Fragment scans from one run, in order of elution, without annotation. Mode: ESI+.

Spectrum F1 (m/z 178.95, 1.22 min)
101.00; 999 | 138.00; 203 | 100.08; 198 | 162.97; 185 | 102.00; 133 | 139.00; 129 | 132.50; 127 | 149.54; 97 | 117.00; 91 | 108.49; 85 | 137.00; 81 | 98.99; 80 | 109.49; 80 | 126.01; 80

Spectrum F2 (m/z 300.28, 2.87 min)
300.28; 999 | 140.14; 81 | 235.17; 51 | 263.73; 45 | 171.12; 27 | 162.97; 21 | 141.15; 20 | 300.11; 19 | 268.46; 17 | 263.97; 16 | 222.04; 15 | 300.58; 15 | 291.76; 15 | 180.99; 15

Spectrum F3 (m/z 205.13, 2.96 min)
205.13; 999 | 178.12; 435 | 162.98; 96 | 179.12; 95 | 180.99; 49 | 124.96; 38 | 189.17; 37 | 177.01; 36 | 178.19; 36 | 143.55; 35 | 162.22; 35 | 193.60; 35 | 113.98; 34 | 133.09; 34

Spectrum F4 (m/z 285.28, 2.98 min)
205.13; 999 | 206.13; 149 | 178.12; 117 | 203.09; 89 | 207.13; 78 | 133.03; 75 | 258.10; 71 | 233.88; 66 | 208.10; 65 | 265.07; 62 | 165.09; 58 | 220.94; 58 | 68.06; 56 | 203.69; 56

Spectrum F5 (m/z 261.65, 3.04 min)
183.14; 999 | 138.99; 104 | 184.14; 100 | 259.13; 80 | 251.62; 71 | 184.03; 66 | 261.64; 66 | 252.64; 61 | 58.31; 60 | 216.10; 56 | 202.04; 53 | 172.40; 51 | 179.96; 51 | 101.67; 50

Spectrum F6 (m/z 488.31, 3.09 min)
488.30; 999 | 413.27; 94 | 470.29; 91 | 412.29; 55 | 414.27; 30 | 431.31; 28 | 469.28; 26 | 430.28; 24 | 470.80; 24 | 227.16; 21 | 341.02; 20 | 237.87; 19 | 257.89; 19 | 481.60; 19

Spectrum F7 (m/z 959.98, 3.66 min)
959.96; 999 | 875.66; 98 | 343.21; 96 | 798.72; 96 | 856.08; 86 | 580.94; 84 | 750.67; 84 | 879.13; 84 | 886.73; 82 | 564.78; 81 | 902.21; 81 | 755.75; 77 | 783.66; 77 | 894.03; 77

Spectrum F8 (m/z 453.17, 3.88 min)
453.17; 999 | 357.50; 76 | 333.87; 64 | 335.08; 53 | 128.95; 52 | 342.24; 52 | 371.06; 52 | 453.09; 51 | 451.00; 50 | 296.96; 49 | 299.07; 49 | 358.86; 46 | 142.02; 45 | 239.16; 45

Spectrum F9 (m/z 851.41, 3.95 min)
437.19; 999 | 438.20; 308 | 591.71; 107 | 756.72; 107 | 616.75; 89 | 303.12; 86 | 509.77; 86 | 674.40; 86 | 686.77; 86 | 193.06; 84 | 307.12; 84 | 613.72; 84 | 304.89; 82 | 585.80; 82

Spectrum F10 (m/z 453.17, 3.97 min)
453.17; 999 | 135.11; 40 | 302.11; 38 | 389.34; 38 | 408.23; 36 | 425.21; 35 | 431.06; 29 | 95.54; 29 | 370.89; 28

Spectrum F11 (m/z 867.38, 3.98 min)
453.17; 999 | 454.17; 258 | 455.17; 148 | 245.16; 48 | 758.67; 42 | 438.22; 38 | 231.48; 36 | 456.17; 34 | 731.37; 32 | 781.67; 32 | 816.98; 32 | 617.75; 31 | 649.59; 31 | 313.80; 30

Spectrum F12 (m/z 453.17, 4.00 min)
453.17; 999 | 453.22; 52 | 194.22; 22 | 297.93; 19 | 291.82; 18 | 281.64; 18 | 197.76; 17 | 452.88; 17 | 226.95; 16 | 453.28; 16 | 345.17; 15 | 343.54; 14 | 280.92; 13 | 311.83; 13

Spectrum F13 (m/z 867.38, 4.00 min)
453.17; 999 | 454.17; 368 | 455.17; 137 | 456.18; 116 | 233.90; 51 | 349.87; 50 | 452.11; 50 | 811.42; 44 | 863.47; 42 | 752.72; 41 | 692.74; 37 | 458.18; 36 | 604.73; 36

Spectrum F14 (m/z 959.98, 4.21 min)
959.96; 999 | 839.15; 129 | 790.05; 109 | 744.74; 102 | 754.72; 95 | 914.22; 95 | 834.34; 93 | 866.12; 93 | 506.79; 91 | 814.14; 91 | 835.32; 91 | 647.19; 89 | 827.14; 89 | 885.26; 89

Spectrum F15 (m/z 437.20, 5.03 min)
437.20; 999 | 308.90; 116 | 203.07; 102 | 329.99; 102 | 320.42; 99 | 405.99; 95 | 223.06; 93 | 308.41; 93 | 347.89; 93 | 187.15; 89 | 318.05; 84 | 414.89; 84 | 435.18; 84 | 119.08; 82

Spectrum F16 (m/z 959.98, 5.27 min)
959.97; 999 | 871.28; 136 | 897.14; 100 | 767.62; 79 | 341.67; 77 | 819.93; 77 | 855.96; 77 | 864.64; 77 | 871.66; 74 | 216.94; 72 | 884.17; 72 | 950.37; 72 | 901.42; 71 | 781.00; 67

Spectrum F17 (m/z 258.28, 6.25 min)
258.28; 999 | 256.30; 253 | 256.26; 86 | 221.20; 64 | 189.16; 62 | 217.64; 59 | 196.46; 53 | 110.23; 51 | 127.21; 49 | 165.09; 46 | 140.14; 42 | 138.07; 41 | 239.15; 41 | 142.03; 41

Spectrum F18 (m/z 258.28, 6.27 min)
258.28; 999 | 256.30; 232 | 119.09; 69 | 98.48; 63 | 158.03; 58 | 188.43; 56 | 195.66; 54 | 196.77; 54 | 256.27; 53 | 125.10; 52 | 256.36; 52 | 125.12; 47 | 241.13; 46 | 130.41; 42

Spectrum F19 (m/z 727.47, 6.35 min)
727.46; 999 | 723.18; 82 | 651.75; 77 | 226.95; 75 | 200.96; 73 | 303.14; 73 | 344.88; 72 | 158.96; 70 | 495.12; 70 | 269.96; 68 | 657.74; 66 | 622.40; 65 | 149.10; 63 | 449.32; 63

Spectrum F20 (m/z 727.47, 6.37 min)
727.46; 999 | 215.08; 64 | 500.77; 42 | 724.98; 42 | 90.97; 40 | 594.35; 39 | 723.52; 37 | 347.16; 36 | 649.22; 35 | 637.25; 34 | 642.35; 34 | 313.18; 33 | 458.29; 33 | 226.95; 32

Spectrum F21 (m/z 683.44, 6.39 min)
683.43; 999 | 128.96; 41 | 532.79; 40 | 605.77; 35 | 611.35; 35 | 240.09; 33 | 594.77; 33 | 612.55; 33 | 214.19; 32 | 264.23; 31 | 265.97; 31 | 419.18; 31 | 226.95; 31 | 471.21; 31

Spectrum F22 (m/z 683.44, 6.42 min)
683.43; 999 | 193.13; 28 | 583.85; 24 | 583.22; 24 | 180.95; 23 | 522.81; 22 | 591.86; 22 | 177.10; 21 | 110.94; 18 | 408.84; 18 | 611.39; 18 | 419.25; 18 | 563.83; 18 | 588.79; 18

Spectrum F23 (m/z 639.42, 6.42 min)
639.41; 999 | 361.19; 50 | 542.15; 39 | 142.07; 38 | 598.17; 38 | 600.33; 36 | 553.36; 35 | 242.91; 34 | 633.77; 32 | 639.28; 32 | 321.18; 31 | 554.31; 29 | 639.53; 29

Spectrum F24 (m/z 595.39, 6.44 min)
595.38; 999 | 510.29; 102 | 199.09; 99 | 509.26; 84 | 127.04; 72 | 243.12; 63 | 155.07; 56 | 542.25; 51 | 400.86; 49 | 388.86; 46 | 467.82; 46 | 494.97; 46 | 480.81; 43 | 593.67; 31

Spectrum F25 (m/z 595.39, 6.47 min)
595.38; 999 | 509.27; 43 | 513.33; 43 | 592.54; 38 | 550.76; 32 | 347.19; 31 | 175.04; 30 | 406.24; 28 | 556.89; 28 | 595.52; 27 | 243.12; 27 | 420.86; 27 | 127.03; 26 | 523.32; 25

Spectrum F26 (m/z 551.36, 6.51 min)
551.35; 999 | 465.24; 25 | 287.15; 21 | 408.90; 20 | 244.13; 18 | 522.49; 18 | 375.24; 18 | 422.91; 17 | 156.08; 17 | 526.98; 17 | 468.92; 16 | 485.80; 16 | 128.95; 16 | 201.07; 16

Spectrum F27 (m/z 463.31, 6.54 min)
463.30; 999 | 349.18; 145 | 95.05; 92 | 312.41; 92 | 140.99; 80 | 421.00; 80 | 158.06; 75 | 186.08; 75 | 391.16; 74 | 135.05; 72 | 199.09; 72 | 322.88; 67 | 264.93; 63 | 457.31; 62

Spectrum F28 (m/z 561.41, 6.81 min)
561.40; 999 | 226.91; 135 | 428.89; 118 | 245.96; 109 | 385.22; 101 | 532.82; 98 | 158.97; 92 | 394.86; 92 | 480.37; 90 | 561.70; 90 | 229.08; 79 | 348.30; 79 | 507.36; 74 | 288.92; 55

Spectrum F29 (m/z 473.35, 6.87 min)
473.34; 999 | 473.48; 107 | 362.92; 95 | 204.94; 92 | 399.98; 86 | 196.09; 84 | 409.21; 78 | 363.16; 76 | 225.05; 74 | 224.91; 69 | 226.94; 69 | 439.10; 67

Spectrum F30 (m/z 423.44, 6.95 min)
423.43; 999 | 288.92; 123 | 140.14; 80 | 421.76; 70 | 220.94; 65 | 421.24; 65 | 361.34; 64 | 163.10; 62 | 291.06; 62 | 403.24; 62 | 212.99; 61 | 398.59; 61 | 423.16; 58 | 158.98; 56

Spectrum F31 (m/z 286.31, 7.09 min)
286.31; 999 | 284.33; 112 | 284.29; 37 | 252.10; 34 | 173.04; 33 | 220.94; 31 | 269.14; 29 | 284.15; 29 | 203.22; 27 | 114.14; 26 | 147.13; 24 | 175.11; 24 | 177.05; 24 | 268.29; 24

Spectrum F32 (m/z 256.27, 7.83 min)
256.26; 999 | 125.10; 59 | 116.11; 52 | 131.09; 48 | 235.15; 47 | 213.92; 44 | 215.92; 44 | 49.09; 43 | 162.01; 43 | 216.44; 42 | 235.94; 42 | 240.18; 42 | 143.99; 39 | 197.15; 39

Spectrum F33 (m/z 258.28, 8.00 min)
258.28; 999 | 256.26; 297 | 131.11; 70 | 178.98; 66 | 223.96; 64 | 66.20; 61 | 252.94; 59 | 103.38; 58 | 48.27; 54 | 68.84; 54 | 256.19; 54 | 232.24; 51 | 173.15; 50 | 137.10; 48

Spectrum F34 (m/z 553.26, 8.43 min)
553.25; 999 | 419.18; 63 | 550.62; 60 | 226.95; 44 | 518.33; 41 | 289.92; 39 | 553.35; 38 | 90.98; 36 | 294.93; 35 | 520.30; 34 | 530.27; 34 | 552.97; 34 | 418.87; 32 | 486.74; 32

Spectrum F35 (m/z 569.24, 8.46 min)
569.23; 999 | 362.92; 103 | 288.92; 96 | 226.95; 68 | 260.13; 50 | 356.92; 48 | 569.36; 47 | 430.92; 45 | 235.14; 44 | 350.89; 40 | 528.49; 39 | 241.10; 38 | 398.91; 38 | 228.96; 36

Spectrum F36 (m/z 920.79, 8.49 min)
226.95; 999 | 645.89; 720 | 841.79; 646 | 554.26; 602 | 418.85; 573 | 868.67; 558 | 395.41; 543 | 566.89; 543 | 553.26; 485 | 789.99; 367 | 677.97; 353

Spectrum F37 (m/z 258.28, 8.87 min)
258.28; 999 | 256.27; 186 | 159.14; 74 | 178.03; 73 | 223.60; 71 | 240.27; 66 | 178.98; 65 | 217.14; 63 | 208.63; 62 | 258.33; 59 | 238.21; 55 | 216.21; 54 | 103.07; 53 | 82.23; 51

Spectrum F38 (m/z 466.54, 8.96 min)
466.53; 999 | 433.03; 69 | 357.16; 66 | 226.95; 64 | 441.26; 64 | 463.29; 60 | 464.27; 57 | 199.12; 54 | 423.33; 50 | 135.05; 49 | 399.78; 49 | 419.83; 49 | 462.35; 49 | 464.42; 49

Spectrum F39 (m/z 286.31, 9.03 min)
286.31; 999 | 284.29; 570 | 127.15; 47 | 200.94; 30 | 241.28; 30 | 228.65; 29 | 284.42; 29 | 83.52; 28 | 149.02; 28 | 284.26; 28 | 139.54; 28 | 246.44; 27 | 240.09; 27 | 157.55; 26

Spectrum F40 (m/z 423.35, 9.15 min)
423.34; 999 | 423.27; 107 | 331.89; 83 | 421.22; 78 | 288.93; 77 | 167.00; 75 | 220.93; 69 | 324.69; 66 | 216.93; 64 | 279.09; 64 | 401.16; 63 | 170.48; 54 | 289.92; 52

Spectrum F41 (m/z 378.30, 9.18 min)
378.29; 999 | 336.75; 601 | 310.90; 559 | 74.78; 537 | 191.04; 483 | 342.30; 483 | 158.96; 430 | 243.94; 430 | 323.23; 430 | 335.98; 430 | 249.11; 419 | 228.08; 408 | 145.94; 387 | 267.26; 387

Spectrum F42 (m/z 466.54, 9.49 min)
466.53; 999 | 226.95; 107 | 158.26; 71 | 383.31; 67 | 466.25; 61 | 302.00; 56 | 327.93; 55 | 328.94; 55 | 364.36; 55 | 466.39; 55 | 362.78; 52 | 264.94; 51 | 270.97; 50 | 294.94; 50

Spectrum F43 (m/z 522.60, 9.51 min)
522.60; 999 | 320.86; 40 | 518.83; 40 | 360.25; 37 | 121.97; 36 | 133.08; 36 | 488.92; 36 | 253.88; 34 | 329.18; 34 | 520.33; 34 | 254.65; 33 | 270.32; 33 | 406.17; 33 | 456.34; 33

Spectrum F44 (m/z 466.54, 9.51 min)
466.54; 999 | 466.30; 135 | 464.78; 99 | 426.24; 90 | 197.06; 88 | 236.08; 80 | 466.61; 77 | 226.96; 73

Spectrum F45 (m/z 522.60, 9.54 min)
522.60; 999 | 270.31; 83 | 388.85; 54 | 514.50; 52 | 410.85; 50 | 166.05; 49 | 372.88; 49 | 508.22; 45 | 172.17; 44 | 519.26; 43 | 522.79; 43 | 150.97; 42 | 352.33; 42 | 271.33; 41

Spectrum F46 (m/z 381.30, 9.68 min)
381.30; 999 | 269.26; 103 | 318.24; 96 | 151.10; 80 | 217.63; 78 | 281.89; 76 | 107.97; 70 | 381.15; 69 | 243.94; 67 | 226.94; 63 | 323.22; 63 | 379.21; 51

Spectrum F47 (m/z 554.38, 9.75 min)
554.38; 999 | 226.95; 127 | 420.89; 98 | 552.38; 91 | 292.98; 71 | 452.85; 70 | 158.96; 68 | 515.21; 67 | 544.54; 67 | 552.30; 64 | 544.39; 62 | 554.31; 62 | 353.23; 58 | 423.01; 58

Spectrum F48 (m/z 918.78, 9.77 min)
226.95; 999 | 896.42; 590 | 354.92; 579 | 93.06; 522 | 456.90; 522 | 472.81; 511 | 195.13; 488 | 377.99; 488 | 158.97; 465 | 399.84; 465 | 430.90; 465 | 376.90; 454 | 399.24; 454 | 415.17; 454

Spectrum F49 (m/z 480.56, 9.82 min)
480.55; 999 | 188.11; 100 | 257.27; 82 | 329.26; 75 | 257.30; 67 | 226.05; 63 | 438.23; 58 | 480.63; 58 | 449.72; 57 | 331.24; 55 | 367.79; 54 | 409.98; 54 | 315.16; 52 | 442.39; 52

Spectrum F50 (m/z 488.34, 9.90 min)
488.33; 999 | 486.51; 121 | 351.21; 110 | 438.39; 96 | 421.23; 78 | 485.34; 76 | 479.36; 74 | 486.35; 72 | 216.93; 71 | 316.84; 69 | 362.80; 69

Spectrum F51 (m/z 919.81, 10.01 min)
226.95; 999 | 570.08; 456 | 158.96; 431 | 242.92; 352 | 774.85; 352 | 852.29; 352 | 77.98; 344 | 787.89; 344 | 789.97; 344 | 851.74; 344 | 526.83; 336 | 469.77; 328 | 228.96; 320 | 235.13; 312

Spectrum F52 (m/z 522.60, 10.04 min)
522.60; 999 | 270.32; 20 | 252.88; 19 | 388.86; 18 | 381.30; 16 | 418.74; 16 | 318.97; 13 | 270.27; 12 | 319.20; 12 | 434.88; 12 | 522.30; 12 | 320.86; 12 | 184.89; 12 | 459.18; 12

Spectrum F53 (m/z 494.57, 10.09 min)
494.57; 999 | 288.92; 215 | 226.95; 205 | 158.96; 146 | 492.55; 132 | 430.92; 102 | 478.15; 102 | 253.88; 95 | 303.90; 93 | 320.87; 85 | 362.93; 81 | 471.80; 81 | 196.07; 79 | 270.31; 77

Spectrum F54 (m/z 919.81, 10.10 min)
495.31; 999 | 176.46; 694 | 851.76; 623 | 158.97; 611 | 226.95; 588 | 252.21; 540 | 311.94; 517 | 875.31; 494 | 401.27; 470 | 404.92; 470 | 876.91; 470 | 377.24; 458 | 362.93; 423 | 578.87; 423

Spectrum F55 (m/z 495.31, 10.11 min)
495.30; 999 | 226.95; 64 | 495.57; 59 | 492.54; 17 | 495.21; 14 | 251.98; 10 | 158.97; 10 | 288.92; 9 | 495.66; 9 | 356.99; 9 | 459.79; 9 | 493.22; 8 | 493.50; 8 | 326.87; 8

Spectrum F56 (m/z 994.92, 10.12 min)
522.60; 999 | 523.60; 318 | 226.95; 139 | 524.60; 114 | 994.90; 81 | 320.86; 64 | 518.38; 57 | 515.32; 56 | 604.74; 54 | 566.58; 50 | 243.10; 49 | 456.84; 48 | 362.92; 46 | 393.12; 46

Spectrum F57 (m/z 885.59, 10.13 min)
495.30; 999 | 413.26; 428 | 410.47; 394 | 496.30; 283 | 226.95; 183 | 885.58; 145 | 494.56; 141 | 362.97; 114 | 412.48; 112 | 411.46; 110 | 536.30; 107 | 498.89; 101 | 497.30; 93 | 430.90; 88

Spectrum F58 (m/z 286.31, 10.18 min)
284.30; 999 | 286.31; 708 | 268.30; 63 | 265.04; 31 | 154.05; 31 | 203.18; 28 | 220.06; 27 | 247.88; 27 | 245.88; 26 | 247.75; 26 | 123.12; 25 | 100.09; 24 | 268.26; 24 | 215.89; 23

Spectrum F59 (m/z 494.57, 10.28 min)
494.56; 999 | 226.95; 131 | 492.54; 77 | 288.98; 31 | 430.91; 30 | 457.10; 29 | 471.79; 28 | 492.46; 27 | 381.30; 26 | 491.81; 23 | 143.21; 21 | 312.85; 21 | 316.79; 21 | 362.93; 20

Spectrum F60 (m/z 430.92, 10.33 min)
226.95; 999 | 158.96; 188 | 362.93; 102 | 227.95; 90 | 428.34; 65 | 431.22; 62 | 159.97; 61 | 291.20; 61 | 394.39; 58 | 429.35; 58 | 109.10; 57 | 290.97; 57 | 428.28; 55 | 226.92; 54

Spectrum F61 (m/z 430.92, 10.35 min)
226.95; 999 | 158.96; 199 | 362.93; 127 | 431.27; 79 | 176.78; 70 | 431.17; 68 | 90.98; 55 | 295.94; 51 | 394.39; 48 | 393.37; 47 | 228.68; 45 | 268.11; 43 | 361.24; 43 | 294.94; 41

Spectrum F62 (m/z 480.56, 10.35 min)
480.55; 999 | 133.99; 76 | 228.41; 71 | 441.30; 67 | 384.80; 61 | 366.90; 59 | 256.27; 58 | 256.30; 56 | 158.97; 54 | 480.64; 40

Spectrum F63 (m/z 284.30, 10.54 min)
284.29; 999 | 268.30; 36 | 212.12; 28 | 156.14; 28 | 247.17; 28 | 282.24; 26 | 97.10; 23 | 282.21; 21 | 214.25; 20 | 217.12; 20 | 227.04; 20 | 215.89; 20 | 246.89; 20 | 284.18; 19

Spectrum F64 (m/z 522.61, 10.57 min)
522.60; 999 | 320.86; 26 | 252.87; 24 | 520.59; 17 | 270.32; 15 | 522.77; 10 | 271.33; 10 | 518.76; 10 | 144.98; 9 | 243.95; 9 | 383.31; 9 | 329.28; 9 | 226.96; 8 | 430.93; 8

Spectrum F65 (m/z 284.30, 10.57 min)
284.30; 999 | 284.18; 89 | 268.30; 72 | 146.85; 67 | 158.96; 61 | 230.87; 60 | 132.99; 57 | 135.03; 57 | 265.94; 55 | 266.29; 49 | 261.90; 48

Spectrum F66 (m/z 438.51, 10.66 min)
438.50; 999 | 406.22; 32 | 251.04; 24 | 438.28; 23 | 372.21; 22 | 243.29; 20 | 438.40; 20 | 242.29; 20 | 245.68; 19 | 321.86; 19 | 436.47; 18 | 104.40; 17 | 301.18; 17 | 367.60; 17

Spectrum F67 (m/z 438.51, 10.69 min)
438.50; 999 | 435.99; 23 | 438.90; 19 | 306.90; 18 | 422.38; 18 | 438.28; 18 | 436.49; 18 | 436.60; 17 | 438.37; 17 | 269.67; 17 | 320.86; 17 | 435.53; 16 | 184.37; 16 | 370.80; 16

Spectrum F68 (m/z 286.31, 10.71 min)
286.31; 999 | 284.29; 244 | 284.33; 132 | 219.10; 63 | 226.40; 63 | 126.66; 59 | 243.88; 55 | 241.15; 52 | 262.91; 51 | 159.96; 50 | 158.97; 49 | 253.18; 49 | 220.94; 48 | 261.48; 48

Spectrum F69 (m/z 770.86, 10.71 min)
226.95; 999 | 566.89; 321 | 430.91; 297 | 498.90; 253 | 158.96; 243 | 634.88; 179 | 702.87; 159 | 195.00; 110 | 362.92; 110 | 346.79; 106 | 366.92; 102 | 197.97; 94 | 228.96; 94 | 381.29; 90

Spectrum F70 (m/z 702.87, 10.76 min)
430.91; 999 | 226.95; 700 | 498.90; 616 | 362.93; 539 | 158.96; 238 | 566.90; 214 | 431.91; 148 | 294.94; 113 | 567.89; 99 | 690.35; 86 | 702.87; 85 | 158.93; 75 | 408.75; 75 | 207.02; 72

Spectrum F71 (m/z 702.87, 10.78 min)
430.91; 999 | 226.95; 983 | 362.93; 510 | 158.96; 312 | 498.90; 278 | 431.92; 216 | 566.89; 163 | 634.88; 153 | 227.95; 144 | 294.94; 104 | 217.98; 101 | 132.98; 85 | 569.38; 85 | 160.97; 80

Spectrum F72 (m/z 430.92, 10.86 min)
226.95; 999 | 158.96; 155 | 294.94; 63 | 227.96; 55 | 362.93; 54 | 429.32; 35 | 175.70; 32 | 427.31; 32 | 431.32; 30 | 391.32; 27 | 301.17; 27 | 428.24; 27 | 252.29; 23 | 428.29; 23

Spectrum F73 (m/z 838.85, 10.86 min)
226.95; 999 | 362.93; 367 | 702.87; 274 | 430.91; 261 | 566.89; 233 | 294.94; 151 | 770.85; 136 | 634.87; 116 | 228.96; 114 | 498.90; 113 | 567.90; 113 | 158.96; 109 | 226.87; 109 | 113.36; 100

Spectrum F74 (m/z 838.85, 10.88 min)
226.95; 999 | 566.88; 403 | 430.91; 307 | 702.86; 205 | 362.92; 123 | 770.84; 113 | 158.96; 107 | 498.90; 103 | 294.93; 100 | 634.87; 85 | 813.74; 78 | 618.46; 76 | 420.88; 75 | 836.39; 73

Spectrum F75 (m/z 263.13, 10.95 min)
263.13; 999 | 261.13; 789 | 263.16; 234 | 128.95; 90 | 242.87; 71 | 110.99; 68 | 219.85; 65 | 153.03; 64 | 261.03; 61 | 245.88; 60 | 233.11; 59 | 251.21; 56 | 263.08; 54 | 220.87; 53

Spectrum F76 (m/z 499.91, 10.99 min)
226.95; 999 | 496.57; 306 | 158.96; 176 | 497.57; 167 | 430.91; 149 | 362.93; 129 | 90.98; 86 | 184.89; 71 | 320.86; 68 | 247.93; 67 | 483.48; 67 | 497.83; 67 | 256.96; 65 | 227.95; 61

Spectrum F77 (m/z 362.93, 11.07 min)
226.95; 999 | 158.96; 525 | 295.08; 67 | 265.15; 57 | 159.34; 56 | 222.98; 56 | 305.17; 53 | 361.15; 51 | 286.31; 48 | 81.76; 47 | 360.44; 47 | 319.93; 45 | 322.93; 45 | 361.39; 45

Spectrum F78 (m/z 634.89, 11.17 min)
362.93; 999 | 226.95; 853 | 430.91; 792 | 158.96; 282 | 294.94; 171 | 498.90; 164 | 227.95; 97 | 632.13; 90 | 632.09; 76 | 432.92; 74 | 496.92; 71 | 431.92; 65 | 600.37; 55 | 563.35; 54

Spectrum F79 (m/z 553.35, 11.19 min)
497.28; 999 | 498.28; 442 | 550.63; 122 | 441.22; 109 | 499.28; 108 | 551.64; 70 | 497.79; 61 | 385.16; 60 | 228.23; 59 | 442.22; 55 | 500.51; 49 | 362.95; 47 | 226.95; 46 | 406.96; 45

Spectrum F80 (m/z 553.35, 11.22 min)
497.28; 999 | 498.28; 272 | 441.21; 170 | 499.29; 95 | 158.96; 72 | 497.35; 63 | 226.95; 60 | 550.63; 53 | 551.63; 52 | 257.26; 48 | 553.36; 46 | 417.21; 45 | 216.94; 42 | 464.53; 40

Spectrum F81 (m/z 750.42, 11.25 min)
709.38; 999 | 711.37; 817 | 710.38; 373 | 226.95; 255 | 712.38; 181 | 746.84; 181 | 158.96; 139 | 713.37; 112 | 747.86; 97 | 711.48; 78 | 346.94; 74 | 750.39; 74 | 56.62; 71 | 448.46; 71

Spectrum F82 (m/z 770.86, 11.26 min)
226.95; 999 | 362.93; 644 | 498.90; 565 | 430.92; 529 | 566.89; 413 | 158.96; 288 | 634.88; 191 | 567.89; 189 | 702.86; 157 | 499.90; 139 | 494.57; 100 | 448.92; 96 | 500.89; 96 | 635.88; 87

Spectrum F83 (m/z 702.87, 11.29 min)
430.91; 999 | 226.95; 724 | 362.93; 366 | 158.96; 301 | 566.88; 233 | 634.87; 219 | 498.90; 120 | 499.89; 107 | 634.94; 93 | 431.92; 79 | 568.90; 71 | 699.89; 68 | 77.47; 64 | 90.98; 64

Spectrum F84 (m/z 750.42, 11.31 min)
709.38; 999 | 711.38; 630 | 710.38; 482 | 712.38; 244 | 226.95; 84 | 693.34; 43 | 750.41; 42 | 362.92; 32 | 746.85; 31 | 430.91; 30 | 695.33; 27 | 713.39; 25 | 750.51; 25 | 447.91; 25

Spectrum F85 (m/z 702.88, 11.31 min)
430.91; 999 | 226.95; 966 | 158.97; 463 | 362.92; 366 | 431.92; 225 | 634.87; 202 | 566.89; 194 | 294.95; 140 | 363.00; 95 | 401.25; 95 | 305.08; 88 | 494.57; 88 | 72.04; 83 | 252.87; 80

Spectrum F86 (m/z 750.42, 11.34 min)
709.38; 999 | 711.38; 577 | 710.38; 473 | 712.38; 212 | 226.95; 68 | 713.39; 57 | 693.35; 54 | 695.35; 50 | 694.35; 43 | 750.41; 37 | 746.84; 35 | 632.43; 27 | 714.93; 27 | 158.97; 27

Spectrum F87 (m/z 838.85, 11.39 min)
226.95; 999 | 634.87; 252 | 362.92; 211 | 498.90; 172 | 566.89; 164 | 430.91; 158 | 702.86; 139 | 567.89; 117 | 228.95; 112 | 838.83; 107 | 770.85; 97 | 438.64; 80 | 227.95; 78 | 158.96; 67

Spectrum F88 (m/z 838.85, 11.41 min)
226.95; 999 | 566.89; 368 | 430.91; 292 | 702.87; 254 | 362.93; 242 | 158.96; 187 | 294.93; 156 | 431.93; 136 | 634.88; 136 | 838.82; 118 | 583.32; 110 | 635.90; 108 | 134.01; 97 | 532.89; 97

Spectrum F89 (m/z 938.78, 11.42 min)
226.95; 999 | 522.61; 242 | 362.93; 211 | 294.94; 193 | 158.96; 187 | 498.90; 144 | 118.74; 131 | 447.95; 117 | 634.88; 115 | 494.57; 96 | 875.70; 96 | 631.89; 94 | 770.86; 94 | 421.82; 92

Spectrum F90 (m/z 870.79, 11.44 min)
226.95; 999 | 430.92; 301 | 362.93; 297 | 566.89; 200 | 228.95; 185 | 294.93; 162 | 498.91; 133 | 634.87; 133 | 90.98; 128 | 867.55; 124 | 709.38; 112 | 446.92; 103 | 253.88; 101 | 789.78; 99

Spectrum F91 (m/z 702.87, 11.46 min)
226.95; 999 | 430.92; 970 | 289.10; 582 | 158.96; 534 | 401.22; 337 | 345.16; 307 | 498.90; 249 | 362.93; 236 | 566.89; 187 | 292.02; 168 | 294.94; 139 | 417.21; 139 | 634.87; 121 | 346.16; 119

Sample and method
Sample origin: Cyanobacteria
Mass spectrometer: maXis
Preparation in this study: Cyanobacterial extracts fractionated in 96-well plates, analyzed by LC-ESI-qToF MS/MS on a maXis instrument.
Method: LC-ESI-qToF MS/MS, maXis
Project: Cyanobacteria
